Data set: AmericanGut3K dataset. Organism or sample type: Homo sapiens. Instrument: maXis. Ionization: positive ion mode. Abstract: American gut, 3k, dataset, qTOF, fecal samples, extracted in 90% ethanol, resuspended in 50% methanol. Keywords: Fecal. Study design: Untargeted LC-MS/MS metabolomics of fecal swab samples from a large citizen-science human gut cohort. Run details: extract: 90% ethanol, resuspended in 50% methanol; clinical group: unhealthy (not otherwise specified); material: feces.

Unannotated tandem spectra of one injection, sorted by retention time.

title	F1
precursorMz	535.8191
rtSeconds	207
87.041 / 6, 89.059 / 70, 117.091 / 8, 131.077 / 6, 133.085 / 100,
144.075 / 11, 166.089 / 20, 177.112 / 58, 188.104 / 23, 199.124 / 9,
210.117 / 27, 221.139 / 24, 232.129 / 15, 243.157 / 11, 254.148 / 8,
283.174 / 7, 298.167 / 11, 328.155 / 6, 353.220 / 6, 516.310 / 6,
516.822 / 7, 524.830 / 19, 525.334 / 25, 527.306 / 62, 527.810 / 34,
533.846 / 6, 534.289 / 6, 535.815 / 42

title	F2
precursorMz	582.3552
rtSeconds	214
80.052 / 5, 87.046 / 12, 89.060 / 68, 102.067 / 13, 103.037 / 5,
113.059 / 5, 124.079 / 6, 131.069 / 8, 133.086 / 100, 134.091 / 8,
146.095 / 7, 155.067 / 5, 155.101 / 16, 168.107 / 4, 175.097 / 5,
177.113 / 50, 178.116 / 6, 188.104 / 4, 199.127 / 23, 203.135 / 4,
221.140 / 39, 243.153 / 21, 265.163 / 12, 283.173 / 5, 353.222 / 5,
575.846 / 7, 579.328 / 6, 580.355 / 7

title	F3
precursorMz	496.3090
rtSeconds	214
133.087 / 2, 135.038 / 3, 136.080 / 2, 177.111 / 2, 184.074 / 4,
188.103 / 2, 199.134 / 3, 246.076 / 2, 257.084 / 2, 263.128 / 3,
269.022 / 2, 280.997 / 2, 295.692 / 2, 323.174 / 2, 398.295 / 6,
398.342 / 100, 399.346 / 51, 402.803 / 2, 416.352 / 4, 421.168 / 2,
475.364 / 12, 476.181 / 2, 476.360 / 4, 493.203 / 2, 493.259 / 3,
494.308 / 2, 494.776 / 2, 496.311 / 15

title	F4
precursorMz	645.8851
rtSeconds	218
80.054 / 8, 89.059 / 62, 133.086 / 90, 144.075 / 32, 155.095 / 13,
175.086 / 8, 177.113 / 74, 221.138 / 32, 223.155 / 11, 298.168 / 18,
320.175 / 13, 327.218 / 11, 383.453 / 9, 439.258 / 14, 473.425 / 9,
526.883 / 9, 588.123 / 10, 634.898 / 23, 635.408 / 35, 635.918 / 9,
637.372 / 54, 637.871 / 26, 638.376 / 16, 638.885 / 14, 643.403 / 44,
643.918 / 22, 644.203 / 13, 645.884 / 100

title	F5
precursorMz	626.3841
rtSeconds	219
89.060 / 10, 103.037 / 5, 133.086 / 10, 155.100 / 3, 177.110 / 5,
199.126 / 3, 235.122 / 3, 243.154 / 3, 245.940 / 3, 248.919 / 3,
265.172 / 2, 279.143 / 2, 323.162 / 100, 324.165 / 23, 325.165 / 4,
326.184 / 3, 341.172 / 31, 342.174 / 8, 343.185 / 4, 441.272 / 2,
469.262 / 2, 529.324 / 2, 541.007 / 4, 623.032 / 28, 623.326 / 6,
623.861 / 2, 624.037 / 6, 624.332 / 3

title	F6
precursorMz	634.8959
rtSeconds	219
87.043 / 19, 89.059 / 100, 103.037 / 19, 133.085 / 85, 147.080 / 11,
155.102 / 17, 162.090 / 13, 175.091 / 13, 177.114 / 38, 188.105 / 12,
199.116 / 14, 201.112 / 12, 209.937 / 11, 221.141 / 24, 232.133 / 15,
243.156 / 12, 283.167 / 28, 284.172 / 12, 287.160 / 25, 301.179 / 75,
302.179 / 17, 333.164 / 37, 353.212 / 12, 430.248 / 12, 629.845 / 17,
632.366 / 15, 633.337 / 48, 634.902 / 13

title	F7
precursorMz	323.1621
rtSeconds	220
112.084 / 7, 123.062 / 6, 135.074 / 9, 153.956 / 8, 155.103 / 9,
171.115 / 8, 171.143 / 9, 196.934 / 7, 224.994 / 9, 229.185 / 9,
235.130 / 7, 247.133 / 6, 250.139 / 5, 259.032 / 9, 267.115 / 8,
286.184 / 7, 307.279 / 9, 321.090 / 8, 321.138 / 8, 321.171 / 6,
323.163 / 100

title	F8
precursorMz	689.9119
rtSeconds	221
89.061 / 18, 133.084 / 30, 144.078 / 7, 166.093 / 13, 177.114 / 27,
229.100 / 7, 232.133 / 9, 276.161 / 7, 296.193 / 8, 307.680 / 7,
320.181 / 9, 331.175 / 9, 352.734 / 7, 442.282 / 7, 453.974 / 7,
519.821 / 7, 656.934 / 8, 657.367 / 10, 678.925 / 27, 679.424 / 16,
679.922 / 11, 681.380 / 16, 681.407 / 12, 682.424 / 8, 687.433 / 23,
687.930 / 11, 688.338 / 7, 689.912 / 100

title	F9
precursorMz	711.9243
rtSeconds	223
89.059 / 46, 113.093 / 11, 133.085 / 68, 147.116 / 16, 166.091 / 19,
177.116 / 34, 256.314 / 11, 281.042 / 13, 325.250 / 11, 333.960 / 12,
375.225 / 16, 405.748 / 16, 427.761 / 12, 493.824 / 13, 507.606 / 16,
575.244 / 12, 663.389 / 11, 680.716 / 11, 699.376 / 13, 700.944 / 34,
701.446 / 18, 702.185 / 13, 703.410 / 23, 703.920 / 54, 708.505 / 14,
709.444 / 100, 709.940 / 57, 711.926 / 96

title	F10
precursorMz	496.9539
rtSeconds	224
87.042 / 18, 89.059 / 100, 117.089 / 14, 133.084 / 61, 134.090 / 20,
144.075 / 25, 161.066 / 17, 166.090 / 64, 177.110 / 34, 188.104 / 45,
189.042 / 15, 207.056 / 18, 210.118 / 55, 221.107 / 13, 221.135 / 24,
262.126 / 17, 265.164 / 14, 298.169 / 23, 309.125 / 13, 331.208 / 14,
396.330 / 32, 397.332 / 24, 414.336 / 61, 415.350 / 22, 416.334 / 18,
482.264 / 14, 494.273 / 18, 495.292 / 37

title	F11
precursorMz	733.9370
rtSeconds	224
89.057 / 27, 133.085 / 44, 144.078 / 27, 166.092 / 66, 177.112 / 21,
221.139 / 17, 262.184 / 15, 303.133 / 12, 371.269 / 19, 373.255 / 14,
380.153 / 14, 383.211 / 12, 431.001 / 12, 436.215 / 12, 611.309 / 13,
619.083 / 12, 667.144 / 11, 674.242 / 16, 723.438 / 27, 725.429 / 44,
725.927 / 28, 729.890 / 12, 730.836 / 12, 731.309 / 12, 731.458 / 26,
731.641 / 12, 731.963 / 24, 733.939 / 100

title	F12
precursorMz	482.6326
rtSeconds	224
87.043 / 13, 89.059 / 100, 102.068 / 32, 111.072 / 10, 124.084 / 18,
133.085 / 96, 134.090 / 9, 144.077 / 9, 146.094 / 16, 155.101 / 48,
166.088 / 35, 168.103 / 11, 170.035 / 6, 175.096 / 8, 177.112 / 80,
185.070 / 6, 188.102 / 16, 199.125 / 11, 210.116 / 12, 215.123 / 15,
219.125 / 11, 221.141 / 13, 232.132 / 14, 275.107 / 6, 302.174 / 6,
398.249 / 6, 415.248 / 6, 465.317 / 6

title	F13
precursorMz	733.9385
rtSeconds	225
87.086 / 17, 89.061 / 27, 133.086 / 77, 134.089 / 25, 155.099 / 18,
166.092 / 33, 177.114 / 56, 184.957 / 15, 199.123 / 25, 210.115 / 15,
221.145 / 17, 245.120 / 16, 303.135 / 15, 309.192 / 16, 320.180 / 17,
333.058 / 17, 496.276 / 14, 497.217 / 16, 529.018 / 16, 701.674 / 22,
723.955 / 26, 725.441 / 23, 729.372 / 15, 731.312 / 20, 731.459 / 44,
731.716 / 16, 731.958 / 35, 733.943 / 100

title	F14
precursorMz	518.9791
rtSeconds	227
89.059 / 100, 102.068 / 12, 117.089 / 12, 124.079 / 15, 125.100 / 11,
131.069 / 18, 133.085 / 76, 145.103 / 13, 155.102 / 10, 166.090 / 53,
177.109 / 62, 188.099 / 24, 199.128 / 16, 210.104 / 12, 219.110 / 12,
221.140 / 11, 232.128 / 25, 233.158 / 14, 235.798 / 12, 236.129 / 16,
243.154 / 17, 254.143 / 35, 310.193 / 10, 399.225 / 12, 435.233 / 11,
437.242 / 15, 445.248 / 11, 481.233 / 12

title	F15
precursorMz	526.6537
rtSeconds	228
80.055 / 13, 89.059 / 85, 91.080 / 9, 102.066 / 15, 124.081 / 28,
133.085 / 100, 144.076 / 22, 146.095 / 21, 163.099 / 9, 164.103 / 18,
166.090 / 31, 177.114 / 65, 188.103 / 40, 199.125 / 20, 210.115 / 24,
215.130 / 31, 221.142 / 52, 232.127 / 13, 243.157 / 13, 255.141 / 14,
265.165 / 19, 271.120 / 9, 298.174 / 9, 324.181 / 9, 386.228 / 9,
518.976 / 13, 519.314 / 14, 520.967 / 13

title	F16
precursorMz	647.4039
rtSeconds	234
89.059 / 12, 115.077 / 10, 117.070 / 5, 124.083 / 6, 131.073 / 6,
133.087 / 11, 135.061 / 4, 184.990 / 5, 197.117 / 9, 214.938 / 5,
215.127 / 100, 241.144 / 6, 259.154 / 20, 260.167 / 6, 260.248 / 5,
283.089 / 6, 303.181 / 9, 335.343 / 6, 347.204 / 5, 414.825 / 6,
463.247 / 9, 465.789 / 5, 506.231 / 5, 594.493 / 5, 612.358 / 11,
629.378 / 21, 645.013 / 6, 647.406 / 15

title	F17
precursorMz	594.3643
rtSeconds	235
87.043 / 28, 89.059 / 100, 90.067 / 22, 107.066 / 9, 123.904 / 9,
133.085 / 59, 155.017 / 13, 166.091 / 12, 177.113 / 54, 190.118 / 11,
221.139 / 31, 229.059 / 10, 230.123 / 10, 243.152 / 20, 254.143 / 17,
264.845 / 10, 299.188 / 11, 308.079 / 11, 309.163 / 11, 347.191 / 10,
393.142 / 9, 405.753 / 12, 429.142 / 12, 459.273 / 9, 470.291 / 11,
591.324 / 33, 592.363 / 15, 592.408 / 9

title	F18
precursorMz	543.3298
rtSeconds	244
80.054 / 3, 89.059 / 7, 102.070 / 3, 105.072 / 3, 133.084 / 14,
170.103 / 3, 175.115 / 3, 177.058 / 4, 177.114 / 7, 178.115 / 3,
182.107 / 3, 185.138 / 3, 186.118 / 3, 188.035 / 3, 190.116 / 3,
199.132 / 10, 203.143 / 3, 210.115 / 4, 440.138 / 3, 473.118 / 3,
485.329 / 3, 487.418 / 3, 498.387 / 3, 531.842 / 7, 540.328 / 9,
540.815 / 7, 541.314 / 4, 543.330 / 100

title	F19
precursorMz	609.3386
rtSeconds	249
80.946 / 9, 89.062 / 8, 100.949 / 8, 133.083 / 17, 143.106 / 9,
155.099 / 8, 158.096 / 8, 159.107 / 9, 177.114 / 30, 180.101 / 48,
203.124 / 12, 209.122 / 8, 218.087 / 9, 245.003 / 11, 252.100 / 8,
253.140 / 100, 284.137 / 8, 285.076 / 12, 287.148 / 16, 290.155 / 8,
301.156 / 8, 305.116 / 9, 305.147 / 8, 322.166 / 11, 379.193 / 14,
381.168 / 9, 511.452 / 8, 543.046 / 8

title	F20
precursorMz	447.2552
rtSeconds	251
123.077 / 6, 149.025 / 10, 173.092 / 10, 175.113 / 6, 193.052 / 8,
237.079 / 27, 312.164 / 10, 313.072 / 5, 341.072 / 7, 359.072 / 11,
381.004 / 5, 385.096 / 30, 386.087 / 6, 387.185 / 6, 391.944 / 5,
392.104 / 5, 395.304 / 8, 411.180 / 6, 417.239 / 7, 428.322 / 22,
429.119 / 31, 429.319 / 7, 430.121 / 18, 444.384 / 9, 445.206 / 6,
445.239 / 9, 445.290 / 17, 447.259 / 100

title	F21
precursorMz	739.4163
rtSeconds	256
89.082 / 6, 97.069 / 7, 173.105 / 8, 219.031 / 7, 239.148 / 6,
244.151 / 7, 258.845 / 6, 297.124 / 6, 319.204 / 6, 381.205 / 100,
382.205 / 18, 382.253 / 6, 395.135 / 7, 429.044 / 6, 443.227 / 7,
479.231 / 6, 499.132 / 7, 536.103 / 5, 562.191 / 7, 573.243 / 6,
612.231 / 5, 621.336 / 5, 639.277 / 6, 660.278 / 5, 663.435 / 6,
715.427 / 7, 736.332 / 5, 737.205 / 6

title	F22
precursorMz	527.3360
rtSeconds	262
97.992 / 3, 103.036 / 3, 129.089 / 4, 136.917 / 4, 156.110 / 3,
187.029 / 3, 187.109 / 3, 214.032 / 3, 223.097 / 3, 245.160 / 3,
246.152 / 3, 255.094 / 3, 268.152 / 3, 273.187 / 3, 280.061 / 3,
282.130 / 3, 322.194 / 5, 325.206 / 3, 332.237 / 3, 335.152 / 3,
379.185 / 3, 399.219 / 4, 463.195 / 3, 481.262 / 4, 490.260 / 3,
491.430 / 5, 517.441 / 4, 527.337 / 100

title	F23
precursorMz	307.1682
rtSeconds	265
87.050 / 10, 133.085 / 9, 147.107 / 11, 201.135 / 15, 213.046 / 5,
214.216 / 15, 225.182 / 9, 231.168 / 8, 247.125 / 8, 247.865 / 5,
255.232 / 7, 259.099 / 5, 260.147 / 5, 271.015 / 7, 278.104 / 9,
294.050 / 8, 298.105 / 10, 301.040 / 6, 305.159 / 6, 307.171 / 100

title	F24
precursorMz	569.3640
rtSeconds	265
117.086 / 1, 121.064 / 32, 133.101 / 3, 135.082 / 2, 145.067 / 2,
147.118 / 9, 151.113 / 13, 165.127 / 3, 173.092 / 2, 177.109 / 2,
211.107 / 2, 247.007 / 2, 267.170 / 6, 268.174 / 2, 284.786 / 2,
285.102 / 3, 285.130 / 1, 285.185 / 100, 286.189 / 19, 287.189 / 6,
300.169 / 2, 317.061 / 4, 418.682 / 1, 479.251 / 1, 481.320 / 2,
503.312 / 1, 526.241 / 1, 527.358 / 1

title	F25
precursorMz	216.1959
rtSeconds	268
87.041 / 5, 109.970 / 3, 142.161 / 4, 151.942 / 4, 156.176 / 21,
158.158 / 4, 174.187 / 100, 175.953 / 4, 179.104 / 3, 185.124 / 5,
198.186 / 22, 199.186 / 5, 216.198 / 88

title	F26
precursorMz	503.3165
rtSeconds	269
117.066 / 6, 121.104 / 6, 132.081 / 6, 137.102 / 6, 166.051 / 7,
166.092 / 6, 185.134 / 5, 189.163 / 6, 201.981 / 5, 213.170 / 5,
219.244 / 6, 233.183 / 8, 243.176 / 5, 285.026 / 5, 299.011 / 5,
323.040 / 7, 339.072 / 9, 349.995 / 5, 357.196 / 5, 369.107 / 8,
440.337 / 6, 449.277 / 6, 468.318 / 8, 471.280 / 6, 483.225 / 6,
500.248 / 5, 501.308 / 10, 503.316 / 100

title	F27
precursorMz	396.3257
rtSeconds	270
126.122 / 5, 128.067 / 6, 128.954 / 4, 133.069 / 5, 135.112 / 5,
137.104 / 5, 153.054 / 5, 155.009 / 6, 161.132 / 4, 171.102 / 4,
179.105 / 4, 191.080 / 5, 195.112 / 4, 197.135 / 4, 216.109 / 4,
227.168 / 4, 234.042 / 5, 240.178 / 4, 247.126 / 4, 263.189 / 6,
280.248 / 6, 282.199 / 4, 337.195 / 5, 343.014 / 5, 349.948 / 5,
364.086 / 6, 394.222 / 4, 396.326 / 100

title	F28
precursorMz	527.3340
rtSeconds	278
83.052 / 7, 108.086 / 8, 130.074 / 9, 133.103 / 15, 134.992 / 6,
147.116 / 7, 156.042 / 8, 160.118 / 8, 204.149 / 7, 239.014 / 9,
247.166 / 8, 251.101 / 6, 253.052 / 8, 257.171 / 7, 289.147 / 7,
337.063 / 7, 377.152 / 8, 434.052 / 7, 444.191 / 7, 464.029 / 10,
465.206 / 13, 469.324 / 10, 471.336 / 7, 483.107 / 9, 507.253 / 8,
509.318 / 8, 525.247 / 8, 527.340 / 100

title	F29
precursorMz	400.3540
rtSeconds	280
109.100 / 1, 133.103 / 1, 142.027 / 5, 173.132 / 1, 187.150 / 1,
387.915 / 1, 398.248 / 2, 398.341 / 75, 400.358 / 100

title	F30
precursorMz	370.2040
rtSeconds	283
85.102 / 56, 87.046 / 46, 109.102 / 75, 123.023 / 38, 134.102 / 37,
135.073 / 48, 147.117 / 52, 165.088 / 56, 174.063 / 38, 175.147 / 52,
194.109 / 35, 199.116 / 54, 230.202 / 50, 247.937 / 77, 251.158 / 60,
264.176 / 38, 303.804 / 63, 310.187 / 100, 315.191 / 44, 324.198 / 44,
329.213 / 50, 343.107 / 44, 351.202 / 40, 351.248 / 37, 354.252 / 58,
357.016 / 56, 360.867 / 48, 364.191 / 50

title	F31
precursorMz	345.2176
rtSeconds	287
77.008 / 4, 116.855 / 4, 141.071 / 5, 146.057 / 8, 162.052 / 7,
170.064 / 8, 172.059 / 4, 174.076 / 5, 185.114 / 5, 187.060 / 8,
192.069 / 5, 200.088 / 4, 205.061 / 11, 206.073 / 5, 207.069 / 4,
216.086 / 5, 219.079 / 10, 284.200 / 17, 284.718 / 6, 285.197 / 24,
286.203 / 11, 291.194 / 5, 310.169 / 6, 328.220 / 4, 343.142 / 5,
343.210 / 100, 343.308 / 5, 345.220 / 69

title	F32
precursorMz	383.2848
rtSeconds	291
98.987 / 1, 133.086 / 2, 171.138 / 100, 172.142 / 13, 177.099 / 1,
206.118 / 1, 365.251 / 10, 366.257 / 3, 381.193 / 2

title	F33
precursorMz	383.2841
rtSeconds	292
133.086 / 1, 171.137 / 100, 172.142 / 13, 365.252 / 8, 366.255 / 2

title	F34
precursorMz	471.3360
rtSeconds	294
89.060 / 2, 127.111 / 1, 133.084 / 4, 171.138 / 100, 172.141 / 11,
173.142 / 1, 177.114 / 2, 453.305 / 15, 454.310 / 5, 469.206 / 3,
471.340 / 4

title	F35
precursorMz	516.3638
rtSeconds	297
89.060 / 5, 133.086 / 4, 171.138 / 100, 172.141 / 11, 177.112 / 2,
303.218 / 1, 497.332 / 18, 498.337 / 4, 514.358 / 21, 516.362 / 1

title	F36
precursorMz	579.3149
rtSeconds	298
80.056 / 4, 133.088 / 5, 171.140 / 8, 175.092 / 5, 199.131 / 4,
204.146 / 3, 207.103 / 4, 239.037 / 4, 279.156 / 3, 293.233 / 4,
305.155 / 8, 312.164 / 4, 312.672 / 4, 317.175 / 3, 325.167 / 3,
382.293 / 4, 401.295 / 4, 453.230 / 4, 483.289 / 4, 497.285 / 4,
506.991 / 4, 535.296 / 4, 535.482 / 4, 554.072 / 3, 563.365 / 4,
576.327 / 4, 577.319 / 33, 579.316 / 100

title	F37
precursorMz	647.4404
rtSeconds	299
89.060 / 5, 133.085 / 7, 171.138 / 100, 172.141 / 13, 173.143 / 1,
177.114 / 2, 303.217 / 1, 507.279 / 2, 629.410 / 11, 630.415 / 4,
631.420 / 1, 647.440 / 22

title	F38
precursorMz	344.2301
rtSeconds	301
121.064 / 100, 121.100 / 5, 122.068 / 8, 133.101 / 3, 135.080 / 13,
135.118 / 29, 136.120 / 5, 147.081 / 16, 147.117 / 5, 149.134 / 3,
159.081 / 3, 159.115 / 3, 161.095 / 10, 161.133 / 4, 163.147 / 11,
173.097 / 13, 191.143 / 5, 209.155 / 4, 267.175 / 7, 269.190 / 40,
270.191 / 12, 297.221 / 24, 298.225 / 8, 307.207 / 9, 308.211 / 3,
325.217 / 21, 326.214 / 4, 344.228 / 6

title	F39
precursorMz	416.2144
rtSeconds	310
81.030 / 1, 99.042 / 1, 107.086 / 2, 111.040 / 1, 117.067 / 1,
119.086 / 100, 120.088 / 14, 135.080 / 18, 138.098 / 1, 147.053 / 1,
149.133 / 1, 175.111 / 1, 185.088 / 1, 213.162 / 1, 267.876 / 1,
275.196 / 1, 281.144 / 1, 357.140 / 1, 391.148 / 2, 397.296 / 1,
409.159 / 3, 412.200 / 1

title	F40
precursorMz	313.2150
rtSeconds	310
91.055 / 43, 95.087 / 17, 107.049 / 9, 121.063 / 100, 121.098 / 19,
131.082 / 11, 135.083 / 15, 135.117 / 9, 141.003 / 12, 147.079 / 32,
159.008 / 11, 161.099 / 27, 161.131 / 16, 163.076 / 9, 173.099 / 10,
177.019 / 10, 185.093 / 11, 191.142 / 11, 197.101 / 12, 215.085 / 9,
239.141 / 10, 243.165 / 13, 260.971 / 17, 269.195 / 9, 270.291 / 16,
279.244 / 13, 293.208 / 10, 313.212 / 91

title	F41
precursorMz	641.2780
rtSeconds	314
81.070 / 6, 109.104 / 6, 117.063 / 7, 133.087 / 5, 158.113 / 6,
165.112 / 5, 169.095 / 5, 180.141 / 5, 190.168 / 6, 197.159 / 6,
199.149 / 22, 216.070 / 5, 323.258 / 8, 343.139 / 6, 343.205 / 6,
357.152 / 6, 360.243 / 8, 401.183 / 7, 459.893 / 5, 461.211 / 6,
521.229 / 15, 537.230 / 6, 561.350 / 5, 580.286 / 5, 581.262 / 19,
634.386 / 5, 639.309 / 18, 641.280 / 100

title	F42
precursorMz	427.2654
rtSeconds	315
98.983 / 9, 107.084 / 9, 109.098 / 7, 131.083 / 7, 135.080 / 5,
142.939 / 7, 143.107 / 5, 147.123 / 5, 159.112 / 5, 161.102 / 8,
175.088 / 7, 181.119 / 6, 195.121 / 6, 212.147 / 7, 216.062 / 7,
279.110 / 5, 285.240 / 100, 286.246 / 15, 291.019 / 5, 307.194 / 7,
339.030 / 5, 366.204 / 7, 406.162 / 6, 407.205 / 9, 408.252 / 13,
409.252 / 7, 409.315 / 5, 421.128 / 9

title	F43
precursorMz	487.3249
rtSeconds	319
108.089 / 8, 121.084 / 7, 121.101 / 13, 175.147 / 15, 188.148 / 8,
213.187 / 9, 247.166 / 9, 303.070 / 9, 309.199 / 7, 344.125 / 8,
381.082 / 8, 401.109 / 14, 403.084 / 7, 413.260 / 9, 419.183 / 20,
421.137 / 12, 426.148 / 10, 444.156 / 15, 444.222 / 10, 445.169 / 8,
445.279 / 13, 449.156 / 14, 467.318 / 10, 471.329 / 11, 473.933 / 11,
485.309 / 16, 485.376 / 7, 487.326 / 100

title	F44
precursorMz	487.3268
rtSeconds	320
84.045 / 10, 96.045 / 21, 99.082 / 11, 132.067 / 24, 144.065 / 23,
159.111 / 21, 162.079 / 13, 195.035 / 12, 199.148 / 10, 199.168 / 13,
220.173 / 10, 231.181 / 13, 233.187 / 10, 251.169 / 11, 291.204 / 12,
335.224 / 10, 353.235 / 13, 374.240 / 23, 383.109 / 10, 413.254 / 21,
421.131 / 11, 430.191 / 10, 437.171 / 10, 444.150 / 18, 445.173 / 10,
485.139 / 13, 485.318 / 30, 487.325 / 100

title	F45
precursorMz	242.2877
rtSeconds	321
85.101 / 100, 111.118 / 44, 161.116 / 41, 181.157 / 60, 183.130 / 43,
228.037 / 41

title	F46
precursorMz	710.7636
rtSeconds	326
81.071 / 6, 145.050 / 5, 177.112 / 7, 199.136 / 5, 227.204 / 5,
229.062 / 8, 230.069 / 7, 246.053 / 5, 255.214 / 5, 321.241 / 6,
349.191 / 6, 371.168 / 10, 373.165 / 4, 383.947 / 8, 400.961 / 5,
411.957 / 5, 412.223 / 5, 456.955 / 21, 457.954 / 6, 510.861 / 4,
555.861 / 8, 583.865 / 14, 598.867 / 5, 615.357 / 5, 653.087 / 5,
654.348 / 4, 674.374 / 5, 710.768 / 100

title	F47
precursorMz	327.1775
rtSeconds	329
81.073 / 7, 91.054 / 6, 92.052 / 6, 131.087 / 11, 133.081 / 4,
157.063 / 5, 171.012 / 10, 183.120 / 8, 189.161 / 4, 217.159 / 5,
227.066 / 6, 239.208 / 5, 249.258 / 6, 280.260 / 3, 285.265 / 3,
290.183 / 5, 311.186 / 8, 312.263 / 7, 317.177 / 4, 325.198 / 4,
327.178 / 100

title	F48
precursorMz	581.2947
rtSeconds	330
95.048 / 6, 109.105 / 5, 118.078 / 5, 119.088 / 5, 133.099 / 10,
142.027 / 8, 145.102 / 21, 146.102 / 5, 201.164 / 22, 202.167 / 7,
221.139 / 6, 261.188 / 9, 262.183 / 7, 302.740 / 5, 340.219 / 5,
381.232 / 6, 404.211 / 9, 461.243 / 7, 463.240 / 12, 475.272 / 7,
501.271 / 22, 502.273 / 6, 505.278 / 6, 521.279 / 24, 522.277 / 11,
523.253 / 19, 543.359 / 7, 581.288 / 100

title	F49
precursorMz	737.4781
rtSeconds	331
121.065 / 40, 122.072 / 5, 133.088 / 3, 135.118 / 10, 147.079 / 10,
158.109 / 3, 161.095 / 6, 161.133 / 8, 187.110 / 8, 189.157 / 4,
193.129 / 5, 217.151 / 4, 235.169 / 5, 259.086 / 3, 269.190 / 16,
270.192 / 9, 315.187 / 4, 323.238 / 11, 333.220 / 7, 351.223 / 10,
352.209 / 4, 369.202 / 9, 369.243 / 100, 370.246 / 25, 371.251 / 3,
482.233 / 4, 486.702 / 4, 734.455 / 4

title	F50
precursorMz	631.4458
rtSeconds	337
89.060 / 6, 133.086 / 5, 177.112 / 2, 199.169 / 100, 200.173 / 14,
201.175 / 1, 243.196 / 1, 331.248 / 1, 463.252 / 1, 613.415 / 11,
614.420 / 4, 631.444 / 16

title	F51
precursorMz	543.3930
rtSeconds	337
89.059 / 5, 133.086 / 3, 177.112 / 2, 199.169 / 100, 200.172 / 12,
201.174 / 1, 525.364 / 17, 526.367 / 4, 543.391 / 6
